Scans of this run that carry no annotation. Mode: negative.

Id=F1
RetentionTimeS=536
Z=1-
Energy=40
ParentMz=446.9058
M/Z,height
174.955,10000
242.943,4785
146.960,4646
310.930,700
300.992,682
118.966,436

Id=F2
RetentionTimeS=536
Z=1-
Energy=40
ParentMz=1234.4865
M/Z,height
214.764,10000
214.790,5410
301.006,2603
112.984,2142
1178.538,1774
1169.102,1427
697.231,1313
1049.897,1265
112.003,983

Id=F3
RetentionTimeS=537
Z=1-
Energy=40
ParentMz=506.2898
M/Z,height
279.233,10000
281.240,9810
280.236,7314
78.958,2034
301.008,1823
438.270,1266
241.221,1195
300.966,893
278.222,875
152.996,818
256.238,514
279.201,510
59.992,460
121.072,408
57.984,335

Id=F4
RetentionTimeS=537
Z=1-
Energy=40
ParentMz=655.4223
M/Z,height
216.244,10000
655.431,3303
277.186,1931
300.981,1619
59.013,1298
195.981,996
132.895,987
140.846,964

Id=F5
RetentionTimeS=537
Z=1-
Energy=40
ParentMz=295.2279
M/Z,height
158.978,10000
295.231,6890
130.983,5083
98.955,3604
114.988,1824
226.969,1270
96.960,966
277.220,859
102.988,693
98.963,670
254.988,599
178.994,522
70.998,504
59.013,504
247.001,501
274.995,489
206.989,478
226.994,435
266.987,391
86.993,372
142.846,317

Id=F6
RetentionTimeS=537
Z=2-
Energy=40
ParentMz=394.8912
M/Z,height
326.187,10000
146.938,7593
190.928,6714
102.948,5181
214.758,4131
214.718,2218
327.189,2094
221.694,1467
258.917,1410
326.281,1058
314.991,966
334.996,956
183.014,947
62.411,832
214.797,825
79.110,812
230.617,812
221.716,810
58.602,809
86.787,805
644.969,759
129.178,739

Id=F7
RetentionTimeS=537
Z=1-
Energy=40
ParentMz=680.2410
M/Z,height
476.281,10000
279.233,7041
301.012,4670
300.968,3430
544.270,2869
112.985,2498
78.958,2388
498.474,1478
502.448,1388
112.863,1239
157.991,1196

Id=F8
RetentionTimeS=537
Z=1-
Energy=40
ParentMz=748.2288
M/Z,height
300.970,10000
301.014,9502
711.021,7188
279.235,5522
476.286,3494
78.958,3164
112.986,2717
567.374,2632
309.750,2301

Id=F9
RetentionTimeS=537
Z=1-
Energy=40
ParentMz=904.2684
M/Z,height
215.897,10000
301.000,2671
687.086,1272
483.082,1207

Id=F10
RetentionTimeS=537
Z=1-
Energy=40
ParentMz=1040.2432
M/Z,height
217.956,10000
301.006,2869
300.974,2590
143.567,1799

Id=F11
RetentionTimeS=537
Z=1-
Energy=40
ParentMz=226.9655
M/Z,height
158.978,10000
130.983,7593
114.989,1520
142.992,1333
102.988,1235
178.992,1205
206.990,818
163.000,796
86.994,766
181.074,671
187.001,460
92.995,445
210.976,406
140.996,401
70.998,363
159.008,363
207.008,345

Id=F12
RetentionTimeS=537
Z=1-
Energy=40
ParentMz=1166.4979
M/Z,height
301.014,10000
300.952,7207
712.524,2744
755.166,2430
218.985,2384
237.840,2357
326.362,2261
215.030,2227

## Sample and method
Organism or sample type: Triticum aestivum
Instrument: Thermo Q Exactive HF-X Orbitrap
Method: negative polarity, C18
Extract: 80% methanol
Strain: Zhoumai 22
Material: grain
Sample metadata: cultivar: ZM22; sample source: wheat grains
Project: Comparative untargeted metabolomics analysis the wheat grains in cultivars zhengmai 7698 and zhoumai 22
